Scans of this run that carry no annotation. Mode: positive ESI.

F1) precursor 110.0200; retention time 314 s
77.9989|0.080
87.0041|1.000
88.0043|0.210
96.0093|0.103
97.0096|0.117

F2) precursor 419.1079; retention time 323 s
65.0185|0.117
69.9277|0.127
81.0701|0.204
82.9451|0.169
84.0677|0.138
135.0805|1.000
137.0963|0.185
149.0962|0.187
160.0939|0.152
214.9575|0.139
226.8809|0.139
243.1202|0.142
259.1682|0.244
291.1954|0.591
292.2025|0.231
336.0889|0.162
387.2498|0.206

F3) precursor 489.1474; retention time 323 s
80.9481|0.131
110.0339|0.195
111.0417|0.158
135.0418|0.161
137.0962|0.164
165.0889|0.349
197.1151|0.136
205.1202|0.140
211.1306|1.000
219.1358|0.930
220.1410|0.120
247.1301|0.186
277.1404|0.539
289.2133|0.127
292.1638|0.644
301.1768|0.838
315.1928|0.529
331.2241|0.414
347.2199|0.661
361.2349|0.387
362.2431|0.962
363.2459|0.126

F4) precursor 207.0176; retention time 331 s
59.0608|0.043
73.0652|0.044
80.9480|1.000
83.0606|0.204
84.9597|0.129
115.9641|0.928
116.9720|0.043
124.0870|0.332
125.0709|0.045
133.9749|0.360
148.0868|0.284
149.0711|0.128
165.1137|0.920
165.9909|0.044
166.0973|0.315
184.0014|0.161
190.0979|0.227

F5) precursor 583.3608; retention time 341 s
133.0260|1.000
281.2964|0.102
282.2779|0.349
283.2822|0.075
287.1624|0.075
290.1484|0.841
291.1553|0.247
299.3058|0.065
301.1777|0.177
305.1725|0.185
305.2079|0.076
319.1878|0.195
333.2030|0.278
583.3614|0.442

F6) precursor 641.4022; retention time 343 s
137.0959|0.119
261.1852|0.085
293.2104|0.346
315.1910|0.043
317.1720|1.000
318.1765|0.092
331.1878|0.424
641.4014|0.152

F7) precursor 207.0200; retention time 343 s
73.0649|0.055
80.9480|0.695
83.0605|0.159
115.9641|0.602
124.0869|0.279
133.9745|0.227
148.0869|0.274
149.0713|0.119
165.1135|1.000
166.0973|0.351
184.0018|0.091
190.0974|0.188

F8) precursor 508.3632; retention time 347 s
137.0958|0.114
138.0914|0.198
139.0946|0.042
261.1848|0.095
293.2107|1.000
348.2173|0.046
349.2204|0.094

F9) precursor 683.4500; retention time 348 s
80.9480|0.042
137.0957|0.115
261.1837|0.113
293.2105|0.361
331.1874|0.042
391.2458|1.000
392.2491|0.123
405.2597|0.056
406.8303|0.042
683.4399|0.049

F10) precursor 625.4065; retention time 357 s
101.0520|0.069
161.0578|0.116
189.0869|0.070
230.9049|0.065
291.1952|0.112
293.2111|0.142
301.1782|0.247
315.1920|0.274
317.1725|0.113
333.2043|0.403
345.2040|0.100
347.2181|0.116
391.3189|0.076
589.3422|0.078
625.4060|1.000

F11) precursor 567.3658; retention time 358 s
81.0700|0.044
135.0807|0.045
137.0963|0.122
221.1538|0.937
222.1575|0.232
275.1619|0.114
277.1791|0.308
278.1835|0.100
293.2106|0.467
295.1912|0.045
301.1761|0.158
315.1929|1.000
316.1979|0.082

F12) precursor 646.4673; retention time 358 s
59.0608|0.053
95.0856|0.042
137.0962|0.216
261.1852|0.118
279.1950|0.161
293.2107|1.000
294.2137|0.091

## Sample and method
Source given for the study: environmental samples
Instrument: Q Exactive
Preparation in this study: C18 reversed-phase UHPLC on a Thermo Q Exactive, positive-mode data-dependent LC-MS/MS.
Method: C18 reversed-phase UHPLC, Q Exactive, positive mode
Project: EMP 500 Metabolomics
